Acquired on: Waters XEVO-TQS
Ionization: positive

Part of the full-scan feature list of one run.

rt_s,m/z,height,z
454,149.868,1.3e7,-
455,446.077,1.5e7,-
455,326.561,1.5e7,-
455,710.118,1.4e7,-
455,445.949,1.4e7,-
455,710.246,1.4e7,-
457,252.493,2.7e7,-
457,750.954,1.8e7,-
457,751.146,1.7e7,-
457,750.698,1.6e7,-
457,709.862,1.3e7,-
458,178.998,3.3e7,-
458,267.474,2.2e7,-
458,179.318,2.2e7,-
458,180.919,1.9e7,-
458,181.111,1.8e7,-
458,270.226,1.8e7,-
458,181.047,1.8e7,-
458,751.018,1.8e7,-
458,750.634,1.7e7,-
458,534.477,1.6e7,-
458,267.410,1.5e7,-
458,751.210,1.5e7,-
458,358.441,1.3e7,-
459,179.126,3.4e7,-
459,179.062,3.4e7,-
459,178.806,3.2e7,-
459,178.870,3.2e7,-
459,178.934,3.2e7,-
459,179.190,3.2e7,-
459,179.254,2.7e7,-
459,750.890,1.9e7,-
459,178.550,1.8e7,-
459,180.727,1.7e7,-
459,181.239,1.7e7,-
459,180.663,1.5e7,-
459,750.570,1.5e7,-
460,178.742,3.2e7,-
460,178.678,2.4e7,-
460,534.157,2.2e7,-
460,180.983,2.0e7,-
460,181.175,1.7e7,-
460,533.709,1.6e7,-
460,343.974,1.5e7,-
461,161.713,1.9e7,-
461,180.855,1.7e7,-
461,343.782,1.6e7,-
461,326.433,1.5e7,-
461,402.227,1.4e7,-
461,326.818,1.4e7,-
461,326.690,1.3e7,-
462,343.718,1.4e7,-
462,358.377,1.4e7,-
463,578.132,2.2e7,-
463,578.388,2.0e7,-
463,236.104,1.4e7,-
463,578.516,1.4e7,-
463,322.656,1.4e7,-
463,710.374,1.3e7,-
464,145.003,2.2e7,-
464,145.131,2.0e7,-
464,235.592,1.7e7,-
464,144.683,1.7e7,-
464,144.619,1.6e7,-
464,145.195,1.5e7,-
465,754.282,1.4e7,-
465,489.733,1.4e7,-
466,341.285,1.7e7,-
466,149.996,1.7e7,-
466,622.490,1.5e7,-
467,750.762,1.8e7,-
467,150.253,1.8e7,-
467,402.099,1.6e7,-
467,709.990,1.5e7,-
467,150.317,1.5e7,-
467,401.907,1.3e7,-
467,622.554,1.3e7,-
469,490.181,1.9e7,-
469,490.437,1.6e7,-
469,686.179,1.3e7,-
469,322.977,1.3e7,-
470,118.049,2.1e7,-
470,118.177,2.1e7,-
470,118.305,1.9e7,-
470,117.985,1.9e7,-
470,117.921,1.8e7,-
470,149.868,1.6e7,-
470,666.528,1.2e7,-
471,118.113,2.0e7,-
471,342.117,1.9e7,-
471,340.133,1.4e7,-
472,489.925,1.8e7,-
472,344.038,1.4e7,-
473,490.117,2.0e7,-
473,622.426,1.9e7,-
473,490.245,1.8e7,-
473,149.932,1.5e7,-
474,533.773,1.7e7,-
474,180.855,1.5e7,-
474,326.882,1.4e7,-
474,754.282,1.4e7,-
474,327.010,1.3e7,-
475,326.498,1.4e7,-
475,270.290,1.3e7,-
476,180.919,2.0e7,-
476,533.837,1.9e7,-
476,181.111,1.9e7,-
476,326.626,1.9e7,-
476,144.811,1.6e7,-
476,709.925,1.4e7,-
477,162.097,2.2e7,-
477,577.940,2.0e7,-
477,162.289,1.8e7,-
477,180.663,1.4e7,-
478,577.684,1.3e7,-
478,322.592,1.3e7,-
480,324.577,1.8e7,-
480,180.727,1.5e7,-
481,324.641,1.9e7,-
481,665.824,1.4e7,-
481,753.962,1.4e7,-
481,754.346,1.4e7,-
482,250.573,3.4e7,-
482,250.445,2.7e7,-
482,578.452,1.9e7,-
482,446.077,1.6e7,-
482,402.099,1.5e7,-
483,252.877,3.6e7,-
483,253.005,3.4e7,-
483,252.429,2.1e7,-
483,236.104,1.8e7,-
483,253.261,1.7e7,-
483,181.239,1.6e7,-
483,445.949,1.5e7,-
483,685.411,1.3e7,-
483,322.528,1.3e7,-
484,324.385,1.5e7,-
484,322.721,1.4e7,-
484,322.913,1.4e7,-
485,235.720,1.9e7,-
485,326.946,1.5e7,-
485,685.347,1.3e7,-
486,253.197,2.6e7,-
486,446.205,1.6e7,-
486,239.946,1.5e7,-
486,343.654,1.4e7,-
486,387.952,1.3e7,-
487,253.069,3.5e7,-
487,250.509,3.2e7,-
487,534.093,2.1e7,-
487,233.800,2.0e7,-
487,235.976,2.0e7,-
487,180.663,1.4e7,-
488,235.912,2.0e7,-
488,233.608,1.9e7,-
488,490.309,1.9e7,-
488,401.971,1.3e7,-
489,402.291,1.4e7,-
489,402.419,1.2e7,-
490,751.210,1.3e7,-
492,233.928,2.1e7,-
492,161.649,1.8e7,-
492,326.754,1.7e7,-
492,621.786,1.7e7,-
492,326.690,1.5e7,-
492,322.656,1.5e7,-
493,621.722,1.6e7,-
493,754.218,1.5e7,-
493,326.818,1.5e7,-
493,534.541,1.2e7,-
493,666.528,1.2e7,-
494,621.914,1.9e7,-
494,324.833,1.9e7,-
494,324.897,1.8e7,-
494,233.544,1.7e7,-
494,622.554,1.5e7,-
495,666.208,1.9e7,-
496,233.992,2.1e7,-
496,235.464,1.4e7,-
496,322.592,1.4e7,-
497,236.040,1.9e7,-
497,710.118,1.6e7,-
497,234.184,1.5e7,-
498,666.464,1.6e7,-
499,250.381,1.8e7,-
499,710.246,1.7e7,-
499,709.798,1.4e7,-
499,486.917,1.3e7,-
500,250.637,3.5e7,-
500,179.190,3.5e7,-
500,178.742,3.1e7,-
500,161.969,2.2e7,-
500,577.876,2.1e7,-
500,181.047,1.8e7,-
500,754.090,1.6e7,-
500,149.740,1.5e7,-
501,161.841,2.3e7,-
501,666.144,1.8e7,-
501,150.317,1.7e7,-
501,710.054,1.6e7,-
501,750.954,1.5e7,-
501,445.821,1.3e7,-
501,388.464,1.2e7,-
501,179.382,1.2e7,-
501,401.971,1.2e7,-
502,622.106,2.1e7,-
502,753.834,1.4e7,-
502,402.355,1.2e7,-
502,665.696,1.2e7,-
504,234.120,1.9e7,-
504,180.855,1.6e7,-
504,233.416,1.1e7,-
505,178.614,2.6e7,-
505,181.239,1.6e7,-
505,446.333,1.4e7,-
505,326.498,1.2e7,-
506,534.221,2.2e7,-
506,534.413,2.0e7,-
506,754.154,1.6e7,-
506,534.477,1.6e7,-
507,622.362,1.9e7,-
507,489.861,1.8e7,-
507,117.793,1.6e7,-
508,118.241,1.9e7,-
508,710.182,1.7e7,-
509,150.060,1.9e7,-
509,149.932,1.7e7,-
509,709.733,1.2e7,-
510,490.373,2.0e7,-
510,489.797,1.7e7,-
510,235.656,1.6e7,-
510,446.397,1.5e7,-
510,402.099,1.4e7,-
510,577.684,1.4e7,-
510,401.843,1.2e7,-
511,235.528,1.6e7,-
511,446.013,1.5e7,-
511,710.438,1.4e7,-
511,402.291,1.4e7,-
511,322.528,1.3e7,-
511,239.946,1.2e7,-
511,750.634,1.2e7,-
511,144.555,1.2e7,-
512,534.349,2.0e7,-
512,402.035,1.4e7,-
512,534.541,1.4e7,-
512,401.907,1.3e7,-
513,235.784,2.0e7,-
513,233.672,2.0e7,-
513,665.760,1.3e7,-
513,323.041,1.1e7,-
514,235.848,1.9e7,-
514,666.400,1.6e7,-
514,343.782,1.2e7,-
514,326.754,1.2e7,-
516,622.170,2.1e7,-
516,533.965,2.1e7,-
516,622.042,2.1e7,-
516,234.056,1.9e7,-
516,622.490,1.6e7,-
516,326.369,1.2e7,-
517,233.736,2.0e7,-
517,149.740,1.6e7,-
517,445.885,1.5e7,-
517,144.619,1.4e7,-
517,163.825,1.2e7,-
518,178.870,3.4e7,-
518,754.538,1.1e7,-
519,179.062,3.4e7,-
519,578.004,2.2e7,-
519,622.234,2.1e7,-
519,149.996,1.7e7,-
519,754.346,1.4e7,-
520,710.438,1.4e7,-
520,267.410,1.1e7,-
521,754.410,1.6e7,-
521,161.584,1.5e7,-
521,709.862,1.5e7,-
521,341.285,1.3e7,-
521,164.017,1.1e7,-
522,578.260,2.2e7,-
522,150.125,2.0e7,-
522,621.978,2.0e7,-
522,577.748,1.7e7,-
522,144.683,1.4e7,-
522,117.729,1.3e7,-
523,490.501,1.4e7,-
523,326.690,1.2e7,-
523,515.082,1.2e7,-
523,534.605,1.1e7,-
523,754.474,1.1e7,-
523,486.917,1.1e7,-
524,665.952,1.8e7,-
524,446.269,1.7e7,-
524,149.804,1.7e7,-
524,233.480,1.6e7,-
524,401.971,1.4e7,-
525,179.254,3.2e7,-
525,179.318,2.4e7,-
525,533.901,1.9e7,-
525,666.272,1.8e7,-
525,326.946,1.3e7,-
526,178.806,3.5e7,-
526,326.305,1.2e7,-
528,162.033,2.3e7,-
528,162.161,2.1e7,-
528,446.397,1.3e7,-
528,798.191,1.1e7,-
528,446.461,1.1e7,-
529,326.754,1.1e7,-
530,179.126,3.6e7,-
530,178.678,2.9e7,-
530,578.324,2.2e7,-
530,621.850,1.9e7,-
530,181.175,1.8e7,-
530,710.374,1.5e7,-
530,753.770,1.1e7,-
531,180.727,1.6e7,-
531,710.310,1.6e7,-
531,578.580,1.5e7,-
531,179.382,1.3e7,-
531,326.882,1.1e7,-
532,178.998,3.6e7,-
532,578.196,2.3e7,-
532,577.812,1.9e7,-
532,666.336,1.8e7,-
532,180.791,1.7e7,-
532,666.080,1.7e7,-
532,118.305,1.6e7,-
532,665.888,1.6e7,-
532,578.516,1.5e7,-
532,322.592,1.0e7,-
533,180.983,1.9e7,-
533,490.053,1.8e7,-
534,118.369,1.2e7,-
535,161.905,2.3e7,-
535,534.285,2.2e7,-
535,622.298,2.1e7,-
535,162.225,2.0e7,-
535,150.189,1.9e7,-
535,150.253,1.8e7,-
535,164.017,1.6e7,-
535,164.081,1.3e7,-
535,402.355,1.3e7,-
535,150.381,1.2e7,-
535,163.953,1.2e7,-
535,163.889,1.1e7,-
536,578.068,2.2e7,-
536,446.141,1.6e7,-
536,239.946,1.1e7,-
537,326.433,1.2e7,-
537,489.669,1.1e7,-
539,180.599,1.2e7,-
540,178.550,2.1e7,-
540,489.989,1.9e7,-
540,149.868,1.6e7,-
541,534.029,2.1e7,-
542,710.502,1.3e7,-
544,324.705,2.0e7,-
545,233.864,2.1e7,-
546,252.557,3.1e7,-
547,252.685,3.5e7,-
547,251.149,3.4e7,-
547,251.213,2.6e7,-
547,322.721,1.5e7,-
548,252.621,3.3e7,-
548,325.025,1.7e7,-
548,322.785,1.5e7,-
548,326.561,1.5e7,-
548,326.882,1.4e7,-
549,324.961,1.9e7,-
549,324.449,1.7e7,-
551,339.813,2.4e7,-
551,324.769,2.0e7,-
552,252.749,3.4e7,-
552,610.649,2.3e7,-
552,611.225,2.0e7,-
552,343.974,1.9e7,-
552,750.698,1.6e7,-
553,341.477,3.0e7,-
553,341.349,2.3e7,-
553,611.993,1.9e7,-
553,612.185,1.6e7,-
554,341.605,3.2e7,-
554,253.133,3.1e7,-
554,341.861,3.1e7,-
554,341.541,3.0e7,-
554,339.685,2.5e7,-
554,339.621,2.5e7,-
554,388.400,2.2e7,-
554,611.417,1.9e7,-
554,611.673,1.7e7,-
554,611.801,1.7e7,-
555,341.669,3.5e7,-
555,341.925,3.2e7,-
555,342.053,2.5e7,-
555,340.069,2.4e7,-
555,339.557,2.3e7,-
555,688.163,2.0e7,-
555,343.846,1.8e7,-
